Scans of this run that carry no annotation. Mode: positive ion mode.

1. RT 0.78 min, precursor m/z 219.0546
219.0526[100] 209.0755[33] 191.0523[55] 183.0643[37] 171.0294[56] 140.0726[47]

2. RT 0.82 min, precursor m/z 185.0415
185.0390[100] 181.9453[14] 125.0995[15] 123.9432[12] 114.9713[13]

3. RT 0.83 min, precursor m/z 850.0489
850.0486[28] 810.0348[6] 809.0054[21] 807.9986[100] 675.9806[24] 563.9756[8] 451.9893[6] 359.9444[8] 317.9418[6] 246.9230[6]

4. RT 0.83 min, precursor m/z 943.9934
943.9859[100] 843.9566[9] 789.9822[9] 677.9312[7] 570.6640[5] 358.9198[10] 271.3311[4] 241.0985[10] 157.0847[14]

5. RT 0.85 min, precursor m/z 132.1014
132.1038[100] 86.0963[46]

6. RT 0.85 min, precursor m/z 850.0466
850.0467[35] 809.0025[10] 807.9966[100] 689.0748[6] 675.9853[19] 563.9587[9] 451.9543[14] 317.9416[7] 265.0260[8] 245.9349[9]

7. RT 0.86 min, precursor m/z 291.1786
289.2155[5] 264.1133[7] 263.0920[5] 257.1354[7] 217.1264[11] 217.0638[7] 158.0894[5] 157.0826[100] 145.8819[10] 104.0734[11]

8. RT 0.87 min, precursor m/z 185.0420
185.0384[100] 145.0233[27] 126.9486[12]

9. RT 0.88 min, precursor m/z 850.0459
850.0510[35] 808.9982[15] 807.9994[100] 675.9932[21] 368.9870[5] 300.9384[5] 297.9293[5] 270.9447[5] 245.9367[6] 216.9663[5]

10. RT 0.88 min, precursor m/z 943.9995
927.9503[59] 919.7345[60] 874.9178[71] 690.9133[42] 582.0433[34] 562.9183[51] 500.7491[29] 425.9955[72] 283.1686[100] 157.0823[90]

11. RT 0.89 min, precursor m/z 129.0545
129.0449[100] 128.0702[58]

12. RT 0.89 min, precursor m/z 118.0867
118.3689[4] 118.1246[13] 118.0875[100]

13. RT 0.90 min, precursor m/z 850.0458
850.0451[42] 809.0533[6] 808.9983[10] 808.0020[100] 675.9836[11] 655.9996[6] 543.9704[9] 419.0038[5] 321.9352[5] 276.9759[5]

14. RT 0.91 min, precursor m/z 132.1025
132.1033[100] 86.0975[19]

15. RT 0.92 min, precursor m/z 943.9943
943.9924[100] 847.4956[11] 790.9921[7] 736.8405[7] 695.1343[8] 688.7670[8] 629.6511[9] 625.1101[14] 468.0927[10] 379.2362[10]

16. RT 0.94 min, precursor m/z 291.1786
275.2657[12] 264.0750[9] 158.0868[15] 157.0816[100] 156.0614[10] 128.9875[9]

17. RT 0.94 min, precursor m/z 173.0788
173.0782[100] 139.1131[14]

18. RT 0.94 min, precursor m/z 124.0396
124.0882[15] 124.0422[100] 123.0758[29]

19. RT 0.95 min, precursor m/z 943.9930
943.9878[100] 867.7758[7] 814.9657[11] 666.8755[10] 619.8276[5] 591.8568[7] 572.0128[9] 528.0425[11] 207.0147[8] 157.0814[11]

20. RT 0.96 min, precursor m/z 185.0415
161.9644[99] 143.9921[85] 125.0289[93] 116.9715[100]

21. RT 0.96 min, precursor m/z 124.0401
124.0397[100] 112.0255[27]

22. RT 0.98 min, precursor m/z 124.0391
124.0410[100] 106.0794[24] 91.9535[22]

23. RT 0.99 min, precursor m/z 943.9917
943.9963[100] 941.4658[7] 772.1375[5] 683.8721[5] 682.8209[5] 674.6949[8] 632.1836[5] 564.8491[5] 473.8834[7] 279.1140[6]

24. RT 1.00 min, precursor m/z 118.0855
118.0843[100] 99.9469[17]

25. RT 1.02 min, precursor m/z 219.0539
209.0721[100] 191.0598[74] 185.0773[41] 75.9600[22]

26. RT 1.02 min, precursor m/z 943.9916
943.9816[100] 790.8356[6] 771.7878[8] 720.2264[6] 657.9834[5] 630.2864[11] 612.8897[6] 523.9788[8] 381.1971[11] 265.1379[10]

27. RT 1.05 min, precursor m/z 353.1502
318.1241[36] 307.1459[28] 293.1736[29] 240.0604[23] 219.0524[100] 209.0576[26] 194.0305[32] 191.0584[38] 173.0431[24] 123.1099[25]

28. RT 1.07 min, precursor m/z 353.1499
308.1514[22] 307.1501[20] 249.1001[25] 237.0683[100] 219.0527[91] 209.0779[27] 196.0289[28] 191.0648[54] 185.0812[23] 171.0361[26]

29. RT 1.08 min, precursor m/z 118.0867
118.0856[100] 118.0090[21] 117.0949[24]

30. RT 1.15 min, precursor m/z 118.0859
118.0861[100] 117.1015[17]

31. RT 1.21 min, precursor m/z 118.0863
118.0864[100] 117.0554[12]

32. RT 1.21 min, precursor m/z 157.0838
157.0854[100] 141.0985[13] 106.5324[5]

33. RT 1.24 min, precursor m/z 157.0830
157.0826[100] 130.0865[10] 112.9326[5]

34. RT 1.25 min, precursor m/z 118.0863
118.0875[100] 99.0125[18]

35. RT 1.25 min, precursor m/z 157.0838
157.0851[100]

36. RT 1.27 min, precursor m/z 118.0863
118.0858[100] 117.0546[4]

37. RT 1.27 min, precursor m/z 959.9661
959.9613[100] 957.9820[74] 826.9604[25] 822.8013[18] 708.7260[25] 500.9718[19] 409.9484[23] 344.9345[44] 336.8524[23] 287.1523[30]

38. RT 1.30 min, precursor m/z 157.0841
157.0824[100] 150.5710[4]

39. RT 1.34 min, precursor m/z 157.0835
157.0835[100] 115.5399[5]

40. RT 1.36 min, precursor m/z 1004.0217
958.7952[11] 945.9923[10] 945.0414[11] 944.9852[38] 944.0102[100] 745.1001[14] 534.9399[11] 157.0765[12] 88.0734[14] 86.9086[11]

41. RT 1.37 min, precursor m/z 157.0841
157.0824[100] 116.9760[17]

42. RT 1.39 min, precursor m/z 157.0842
157.0853[100] 125.0016[9] 97.0653[12]

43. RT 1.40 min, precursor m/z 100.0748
100.1090[17] 100.0756[100] 100.0334[21]

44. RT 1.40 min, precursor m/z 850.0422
850.0431[38] 808.9963[16] 807.9971[100] 676.9741[6] 675.9822[20] 523.9598[5] 472.9385[7] 460.9773[5] 451.9577[6] 298.9085[6]

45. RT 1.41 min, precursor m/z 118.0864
118.0852[100] 101.0595[37]

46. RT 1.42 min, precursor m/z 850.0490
850.0417[50] 809.0053[11] 808.0005[100] 675.9963[12] 583.9727[7] 563.9722[9] 411.9487[7] 299.9358[6] 248.9109[7] 236.9614[7]

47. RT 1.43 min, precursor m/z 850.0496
850.0461[55] 809.0128[10] 807.9991[100] 675.9711[18] 583.9885[6] 543.9797[6] 543.9570[6] 451.9814[6] 416.9426[6] 175.9883[8]

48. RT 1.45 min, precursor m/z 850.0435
850.0386[23] 809.9891[5] 809.0009[18] 808.0029[100] 695.9880[6] 675.9777[15] 563.9705[8] 451.9511[7] 359.9537[8] 340.9166[6]

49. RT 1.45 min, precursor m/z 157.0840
157.0847[100] 139.0712[16] 116.9798[29]

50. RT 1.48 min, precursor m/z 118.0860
118.0853[100] 118.0350[8]

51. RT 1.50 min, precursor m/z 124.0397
124.0405[100] 97.0673[12] 84.9608[28]

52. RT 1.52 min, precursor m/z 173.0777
173.0813[100] 150.0144[36] 126.0615[10] 100.0768[35] 97.9920[38]

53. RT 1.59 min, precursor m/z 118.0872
118.0845[100] 101.0623[23] 96.9935[36]

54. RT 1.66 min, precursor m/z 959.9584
959.9573[93] 957.9805[100] 915.9929[30] 878.9975[16] 807.9908[28] 701.0098[28] 565.9426[24] 532.9956[15] 428.6757[20] 322.2303[17]

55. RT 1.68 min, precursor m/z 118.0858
118.0868[100] 97.9936[11]

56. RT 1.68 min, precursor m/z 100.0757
83.0863[100]

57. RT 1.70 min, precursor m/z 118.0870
118.0863[100] 99.0519[16]

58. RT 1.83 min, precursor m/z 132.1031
132.0999[100] 99.0021[8] 86.0959[17]

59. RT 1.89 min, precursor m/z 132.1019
132.1001[100] 86.0973[34]

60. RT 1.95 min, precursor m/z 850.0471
850.0440[29] 809.0053[27] 807.9999[100] 675.9653[15] 583.9789[8] 563.9694[24] 482.0105[8] 339.9363[9] 258.9629[11] 248.9147[10]

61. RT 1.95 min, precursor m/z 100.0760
100.0759[100] 88.0210[20]

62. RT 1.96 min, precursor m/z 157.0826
157.0852[100] 125.0003[33] 106.9963[51]

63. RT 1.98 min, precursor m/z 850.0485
850.0476[67] 809.0386[18] 807.9993[100] 675.9666[12] 583.9670[8] 543.9651[10] 451.9597[9] 349.9789[8] 236.9648[12] 227.9332[9]

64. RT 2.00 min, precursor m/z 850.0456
850.0475[29] 808.9967[23] 807.9966[100] 675.9754[12] 655.9821[8] 583.9681[6] 563.9747[6] 543.9627[9] 451.9478[7] 338.9363[7]

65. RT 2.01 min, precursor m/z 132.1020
132.1045[100] 87.0945[10] 86.0919[23]

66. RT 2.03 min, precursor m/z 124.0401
124.0386[100] 110.2686[10]

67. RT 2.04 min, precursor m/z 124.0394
124.0838[89] 124.0429[100] 123.9593[12] 123.0431[38]

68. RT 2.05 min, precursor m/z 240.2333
240.2301[100] 113.0633[23] 105.0685[32]

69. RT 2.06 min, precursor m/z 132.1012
132.1028[100] 86.0945[30]

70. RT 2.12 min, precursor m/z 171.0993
171.1020[100] 162.0060[7]

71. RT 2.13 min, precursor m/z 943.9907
943.9977[100] 897.3704[4] 799.9896[10] 788.7401[5] 656.8278[5] 614.9228[5] 567.0317[8] 377.9416[7] 311.1481[7] 187.0327[9]

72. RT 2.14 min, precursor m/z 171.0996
171.0977[100] 154.0965[10]

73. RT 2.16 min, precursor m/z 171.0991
171.1008[100] 148.0226[27]

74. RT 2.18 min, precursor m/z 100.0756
100.0754[100] 100.0373[16]

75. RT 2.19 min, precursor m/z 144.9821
144.9803[100] 122.0164[35] 121.9685[49]

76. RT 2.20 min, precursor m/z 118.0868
118.1194[18] 118.0865[100]

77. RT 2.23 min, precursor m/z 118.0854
118.1271[18] 118.0876[100]

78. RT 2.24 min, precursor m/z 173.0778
173.0817[100] 157.0766[21] 156.1039[8]

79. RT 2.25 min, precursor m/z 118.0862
118.0838[100]

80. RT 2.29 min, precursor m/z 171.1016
153.0932[100] 148.0167[52] 111.0804[61]

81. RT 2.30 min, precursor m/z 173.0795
173.0780[100] 155.0688[27] 150.0111[29] 132.0014[26] 122.0172[25]

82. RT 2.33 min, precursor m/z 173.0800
110.5095[100] 102.4489[52] 87.8842[52]

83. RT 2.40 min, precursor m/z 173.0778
173.0815[100] 150.0169[26] 149.9447[18] 95.0830[24] 85.0038[24]

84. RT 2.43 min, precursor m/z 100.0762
100.1154[14] 100.0748[100]

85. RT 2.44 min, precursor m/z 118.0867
118.1181[28] 118.0860[100]

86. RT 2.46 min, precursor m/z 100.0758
100.0755[100]

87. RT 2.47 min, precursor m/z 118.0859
118.0851[100] 101.0561[15]

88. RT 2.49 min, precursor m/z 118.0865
118.1173[13] 118.0866[100]

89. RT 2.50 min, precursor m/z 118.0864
118.0842[100] 114.8836[5] 100.0773[41]

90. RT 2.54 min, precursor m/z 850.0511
850.0440[51] 809.0237[10] 808.0074[100] 675.9683[12] 565.6529[11] 563.9670[14] 531.1332[10] 523.9702[11] 299.9271[19] 228.9097[11]

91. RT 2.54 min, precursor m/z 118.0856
118.0864[100] 101.0606[16]

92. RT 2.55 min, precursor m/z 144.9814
144.9830[100] 127.0583[25] 121.9670[60] 109.0635[28] 104.0071[12]

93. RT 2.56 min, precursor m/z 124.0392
124.0875[62] 124.0390[100] 123.9625[25] 123.0500[57]

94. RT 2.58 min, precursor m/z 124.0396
124.0393[100] 106.0378[18]

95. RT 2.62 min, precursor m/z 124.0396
124.0867[18] 124.0381[100] 123.1147[9] 123.0453[16]

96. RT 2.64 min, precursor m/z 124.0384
124.0414[100] 113.0167[12]

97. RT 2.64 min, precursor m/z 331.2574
331.2615[24] 325.0117[9] 275.1248[8] 271.0828[9] 239.2423[8] 229.2041[9] 228.1982[100] 150.0627[12] 135.1141[10] 109.1073[10]

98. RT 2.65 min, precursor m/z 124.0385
124.0924[12] 124.0420[100] 122.9799[12]

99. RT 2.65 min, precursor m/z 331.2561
331.2547[31] 329.0501[13] 267.1892[12] 239.0278[8] 229.2010[34] 228.1960[100] 225.1095[16] 197.9884[4] 194.1264[9] 126.9245[4]

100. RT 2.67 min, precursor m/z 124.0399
124.0384[100] 117.9171[6] 97.0624[17] 84.9576[12]

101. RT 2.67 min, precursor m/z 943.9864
943.9963[100] 855.8350[5] 813.9960[7] 783.3005[6] 782.6394[6] 732.8890[6] 648.8444[6] 563.8878[7] 455.8735[6] 363.0070[10]

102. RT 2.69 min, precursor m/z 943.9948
943.9979[100] 920.1942[8] 858.9100[10] 643.7629[8] 574.2125[5] 527.9409[8] 509.1716[8] 468.9367[8] 464.9267[9] 223.0908[9]

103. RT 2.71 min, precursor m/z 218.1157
208.9323[19] 177.1324[100] 160.9622[85]

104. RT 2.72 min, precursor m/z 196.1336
196.1353[100] 190.9543[8] 185.0240[2] 167.1039[10] 165.0836[10] 154.1198[18] 137.0903[18] 109.0726[13]

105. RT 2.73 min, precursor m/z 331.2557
315.0043[14] 299.2598[16] 297.2919[37] 271.0617[22] 230.2041[25] 229.2081[34] 228.1894[100] 210.1853[37] 149.0559[31] 121.1015[25]

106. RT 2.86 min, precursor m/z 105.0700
105.0707[100] 95.0502[24] 77.0365[8]

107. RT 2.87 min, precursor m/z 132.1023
132.1017[100] 86.0998[30]

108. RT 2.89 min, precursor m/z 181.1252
155.1315[36] 154.1237[100] 140.9495[8]

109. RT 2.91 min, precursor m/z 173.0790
173.0808[100] 108.2104[5] 90.2813[10]

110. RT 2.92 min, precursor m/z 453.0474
395.2643[27] 394.9732[29] 393.1211[26] 391.2320[46] 335.0263[34] 334.0457[38] 329.9901[36] 291.1145[35] 231.0242[39] 213.0035[100]

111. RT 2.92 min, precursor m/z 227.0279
225.1178[68] 213.0148[69] 203.0093[54] 195.1126[57] 187.0726[51] 169.0160[48] 149.0567[62] 139.0412[100] 133.0887[62] 132.9918[95]

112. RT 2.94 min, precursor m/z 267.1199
267.1186[100] 250.1558[31] 244.0011[26] 233.0061[27] 176.9901[26] 139.0384[41] 125.1107[26] 113.0580[32] 109.0671[29] 97.0679[56]

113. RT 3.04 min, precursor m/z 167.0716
167.0735[100] 149.0783[37] 116.5497[24]

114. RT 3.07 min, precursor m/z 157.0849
157.0815[100] 110.0670[28]

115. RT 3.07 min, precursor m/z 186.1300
182.1380[19] 170.8810[23] 169.0858[16] 163.1156[100] 125.9379[5] 84.9579[17] 81.0677[37]

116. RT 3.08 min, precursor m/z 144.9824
144.9810[100] 122.0927[5] 121.9677[72] 119.9759[24]

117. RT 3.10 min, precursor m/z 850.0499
850.0476[36] 810.0250[12] 808.9949[14] 808.0056[100] 675.9572[10] 655.9879[9] 543.9592[8] 258.1220[6] 245.9346[6] 227.9258[10]

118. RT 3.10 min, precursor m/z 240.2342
240.2312[100] 201.0732[22] 157.1200[15] 139.0398[10] 121.1018[19]

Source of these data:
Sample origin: Homo sapiens
Instrument: maXis
Preparation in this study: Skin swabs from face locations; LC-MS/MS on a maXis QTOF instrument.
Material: Colgate facial cleanser product, diluted 1 to 10
Run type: standard
Study: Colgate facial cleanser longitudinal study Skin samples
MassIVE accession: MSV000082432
